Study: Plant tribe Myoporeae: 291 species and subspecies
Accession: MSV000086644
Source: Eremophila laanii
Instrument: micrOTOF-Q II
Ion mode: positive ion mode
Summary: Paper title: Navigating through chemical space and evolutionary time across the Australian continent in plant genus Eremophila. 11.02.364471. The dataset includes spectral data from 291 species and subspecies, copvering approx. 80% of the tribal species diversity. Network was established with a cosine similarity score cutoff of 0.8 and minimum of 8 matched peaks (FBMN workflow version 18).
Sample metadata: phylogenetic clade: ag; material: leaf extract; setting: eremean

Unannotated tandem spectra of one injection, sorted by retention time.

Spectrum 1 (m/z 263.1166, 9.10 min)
60-100%: 83.0494. 5-25%: 84.0521	91.0535	95.0160	97.0287	105.0702	107.0844	111.0463	117.0671	119.0848	143.0845	145.0662	147.0799	157.0990	171.1171	189.1600	199.1117. 0-5%: 106.0848	108.0867	121.0917	123.0808	129.0645	133.0653	151.0824	153.0773	173.0661	245.1157.

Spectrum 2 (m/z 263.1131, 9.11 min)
60-100%: 83.0481. 5-25%: 79.0527	84.0506	91.0552	94.0829	95.0083	95.0898	97.0297	105.0686	107.0845	111.0414	111.0831	117.0697	119.0866	120.0904	133.0624	135.0864	147.0824	151.0732	171.1165	173.0584	199.1143. 0-5%: 69.0308	93.0732	107.1149	131.0886	145.0656	145.1080	155.0767	156.0887	157.1104	159.1130	163.0769	166.0672	203.1076	217.1185.

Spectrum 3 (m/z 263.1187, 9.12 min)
60-100%: 83.0483. 25-60%: 105.0693	119.0841	147.0794. 5-25%: 79.0552	81.0718	82.0731	84.0485	91.0551	93.0715	95.0883	97.0264	107.0846	111.0485	112.0430	117.0723	123.0779	129.0945	133.0662	135.0812	142.0714	143.0834	145.0626	145.0957	148.0922	156.0962	157.0979	171.1157	173.0550	184.0873	199.1132. 0-5%: 95.0114	99.0342	149.0924	168.0840	185.0921.

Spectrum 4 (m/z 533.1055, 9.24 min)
60-100%: 285.0758. 5-25%: 286.0760	447.1237. 0-5%: 277.1667.

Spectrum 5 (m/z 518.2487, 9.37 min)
60-100%: 235.1683. 5-25%: 137.1320	139.0743	153.0924	165.0945	167.1051	179.1057	180.1113	217.1581	236.1724	253.1828	254.1871. 0-5%: 85.0295	93.0700	95.0848	97.0260	99.0459	105.0185	107.0818	111.0415	115.0633	125.0592	127.0387	133.0966	140.0862	145.0490	151.1068	159.0293	163.0684	166.0954	193.1289	218.1633	219.1706	245.1052	447.1947	465.2916.

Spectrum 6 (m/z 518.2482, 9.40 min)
60-100%: 235.1683. 25-60%: 253.1796. 5-25%: 137.1334	139.0750	153.0921	165.0922	167.1072	179.1077	217.1574	236.1724. 0-5%: 69.0677	83.0858	85.0263	93.0691	95.0839	99.0424	105.0187	109.0320	123.0795	125.0602	127.0398	135.1113	145.0476	147.0830	149.1314	154.0993	161.0966	169.0842	180.1094	189.1632	193.1207	218.1602	231.0450	237.1804	254.1903	283.1662.

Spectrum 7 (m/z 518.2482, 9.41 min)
60-100%: 235.1691. 25-60%: 253.1799. 5-25%: 137.1329	139.0763	145.0475	153.0903	165.0912	167.1054	179.1062	217.1609	236.1727. 0-5%: 83.0865	85.0295	97.0281	97.0988	99.0434	105.0158	125.0572	127.0388	133.1070	135.0808	137.0952	140.0834	149.1310	151.0733	154.0954	159.0280	166.0961	168.1114	180.1102	193.1185	218.1730	231.0510	237.1873	247.1703	254.1829.

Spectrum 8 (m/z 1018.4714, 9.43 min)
60-100%: 518.2577. 25-60%: 253.1790	519.2587. 5-25%: 254.1867	520.2631	520.3289. 0-5%: 235.1729	307.2126	483.2297	501.2348	501.4770	689.2140	843.7880.

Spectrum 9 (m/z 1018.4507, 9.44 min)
60-100%: 518.2629. 25-60%: 253.1811	519.2604. 5-25%: 254.1887	484.2466	501.2705	518.3938	518.4644. 0-5%: 138.0381	501.2193.

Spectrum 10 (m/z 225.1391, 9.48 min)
60-100%: 83.0487. 5-25%: 84.0581	127.0757	128.0779. 0-5%: 207.1843.

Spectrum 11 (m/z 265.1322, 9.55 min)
60-100%: 83.0487. 25-60%: 125.0586	167.0709. 5-25%: 79.0542	84.0503	107.0488	121.0631	149.0613	159.1365. 0-5%: 81.0680	122.1120	147.0813	150.0555	150.0936	163.0712	168.0722.

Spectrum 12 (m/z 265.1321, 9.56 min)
60-100%: 83.0486. 25-60%: 125.0591	167.0694. 5-25%: 79.0541	107.0487	121.0634. 0-5%: 81.0709	84.0546	91.0514	93.0755	95.0486	95.0809	97.0614	107.0980	119.1004	121.0966	123.0362	123.0739	126.0634	127.0775	135.0863	147.0795	149.0608	150.0656	163.0679	165.0876	168.0781	183.9866	191.0634	234.0745.

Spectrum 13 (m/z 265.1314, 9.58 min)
60-100%: 83.0489. 25-60%: 125.0588	167.0693. 5-25%: 79.0536	81.0702	84.0523	107.0482	121.0658	126.0645	149.0594. 0-5%: 55.0546	69.0335	77.0380	93.0715	97.0655	105.0699	117.0706	119.0848	123.0458	135.0832	145.0619	147.0828	163.0795	168.0732	191.0727.

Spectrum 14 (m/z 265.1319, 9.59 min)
60-100%: 83.0490. 25-60%: 125.0594	167.0693. 5-25%: 79.0541	81.0693	84.0516	107.0492	121.0630	149.0602. 0-5%: 77.0379	91.0541	93.0725	97.0651	108.0511	117.0657	119.0889	126.0653	145.0638	165.0909	168.0724	191.0701.

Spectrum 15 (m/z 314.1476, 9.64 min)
60-100%: 123.1170	139.1114	167.1069. 25-60%: 95.0481	107.0852	121.1006. 5-25%: 67.0538	81.0695	93.0681	95.0837	95.1182	97.1018	108.0878	122.1060	124.1189	140.1115	149.1003	168.1122	185.1159. 0-5%: 96.0541	168.1708.

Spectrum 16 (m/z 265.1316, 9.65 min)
60-100%: 83.0489. 25-60%: 125.0591	167.0703. 5-25%: 79.0551	81.0686	107.0482	121.0646	149.0581. 0-5%: 84.0538	91.0537	93.0690	97.0654	105.0686	107.0804	119.0829	126.0620	137.0940	163.0738	168.0745	191.0688.

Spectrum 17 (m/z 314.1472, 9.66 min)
60-100%: 121.1001	123.1164	139.1112	167.1063. 25-60%: 95.0489	107.0868. 5-25%: 67.0539	79.0686	81.0700	95.0836	108.0864	122.1047	123.0802	124.1180	125.0951	140.1198	140.9996	149.0928	168.1078	185.1176	186.1110	195.0961.

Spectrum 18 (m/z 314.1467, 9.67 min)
60-100%: 121.1012	123.1156	139.1118	167.1064. 25-60%: 81.0681	95.0506	107.0860	185.1189. 5-25%: 67.0509	95.0858	96.0514	97.0995	122.1057	124.1221	125.0955	140.1152	149.0959	168.1093	186.1235. 0-5%: 143.1150.

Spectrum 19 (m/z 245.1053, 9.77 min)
60-100%: 83.0485. 25-60%: 95.0121. 5-25%: 84.0473	97.0610	107.0813	115.0544. 0-5%: 149.0621	161.0553	169.0931.

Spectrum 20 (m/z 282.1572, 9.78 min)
60-100%: 167.0697. 25-60%: 83.0495	125.0589. 5-25%: 79.0529	121.0650	149.0596	151.0764	168.0728. 0-5%: 81.0698	84.0561	97.0650	105.0654	107.0480	119.0867	126.0643	150.0622	165.0867.

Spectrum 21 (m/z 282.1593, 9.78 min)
60-100%: 167.0697. 25-60%: 83.0480	125.0588. 5-25%: 121.0658	149.0578	151.0770	168.0726. 0-5%: 77.0357	79.0555	81.0704	84.0527	93.0692	97.0628	107.0503	126.0617	127.0565	147.0802	165.0836.

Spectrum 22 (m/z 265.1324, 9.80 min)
60-100%: 83.0488	125.0593	167.0696. 5-25%: 79.0540	81.0688	84.0513	93.0695	107.0487	121.0648	126.0644	149.0592	168.0704. 0-5%: 80.0591	91.0546	95.0148	95.0482	97.0671	98.0639	105.0755	108.0501	119.0839	122.0679	131.0811	145.1008	147.0758	151.0626	165.0903	168.1250.

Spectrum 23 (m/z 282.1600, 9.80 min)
60-100%: 167.0707. 25-60%: 83.0490	125.0594. 5-25%: 79.0544	107.0490	121.0634	149.0586	168.0741. 0-5%: 77.0679	81.0684	84.0529	93.0699	97.0642	109.0602	119.0849	122.0599	126.0627	145.0677	147.0851	150.0669	151.0747	151.1119	165.0949	166.8062	191.0803	247.1084.

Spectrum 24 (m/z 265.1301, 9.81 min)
60-100%: 83.0489	125.0598	167.0708. 5-25%: 79.0540	81.0708	97.0628	107.0501	121.0669	126.0635	149.0580	168.0705. 0-5%: 84.0425	85.0593	91.0557	95.0163	95.0483	122.0672	147.0823	151.0770	165.0886	191.0591.

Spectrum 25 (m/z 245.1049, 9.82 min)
60-100%: 83.0488. 25-60%: 95.0119. 5-25%: 58.0535	96.0165	107.0841. 0-5%: 131.0790.

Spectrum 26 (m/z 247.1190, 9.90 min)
60-100%: 83.0491	95.0125. 5-25%: 79.0548	84.0503	117.0678	119.0856	145.0628	147.0872	165.0932	173.0594. 0-5%: 93.0695.

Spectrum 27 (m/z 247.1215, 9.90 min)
60-100%: 83.0484. 25-60%: 95.0144. 5-25%: 145.0636	173.0555. 0-5%: 84.0547	93.0698	96.0150	107.0869	117.0666	118.1153	147.0793	163.0776	165.0479	165.0891	173.1184.

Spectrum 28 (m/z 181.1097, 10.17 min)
60-100%: 93.0703	107.0861. 25-60%: 77.0369	79.0534	91.0542	95.0848	105.0684	121.1004	135.1159	163.1098. 5-25%: 65.0377	67.0543	69.0333	69.0673	69.9345	81.0703	82.0740	87.0403	95.0446	97.0682	99.0794	106.0762	107.0512	108.0915	109.0988	111.0462	119.0830	120.0903	121.0657	122.1027	123.0842	125.0599	130.0728	135.0802	139.0776	145.1028.

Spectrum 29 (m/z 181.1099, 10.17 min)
60-100%: 93.0696	107.0850	135.1152. 25-60%: 79.0551	81.0715	91.0549	95.0858	105.0695	121.1008	145.1001	163.1113. 5-25%: 67.0542	69.0335	69.0690	77.0370	83.0482	92.0576	94.0713	97.0666	108.0861	109.1019	111.0435	111.0810	119.0822	120.0939	121.0640	122.1025	123.0815	125.0599	130.0833	135.0783	136.1198	139.0715	148.1027. 0-5%: 65.0371	153.1239.

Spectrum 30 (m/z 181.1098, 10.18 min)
60-100%: 93.0693	107.0849	135.1158. 25-60%: 79.0534	91.0535	95.0849	121.0620	121.1015	163.1134. 5-25%: 67.0540	69.0343	69.0694	77.0361	81.0701	83.0483	92.0582	94.0743	96.0889	97.0647	105.0706	108.0882	109.0995	111.0814	119.0845	120.0939	123.0838	125.0582	130.0771	139.0791	145.1012	146.0998	148.0905. 0-5%: 83.0876	95.0548	109.0669	111.0479.
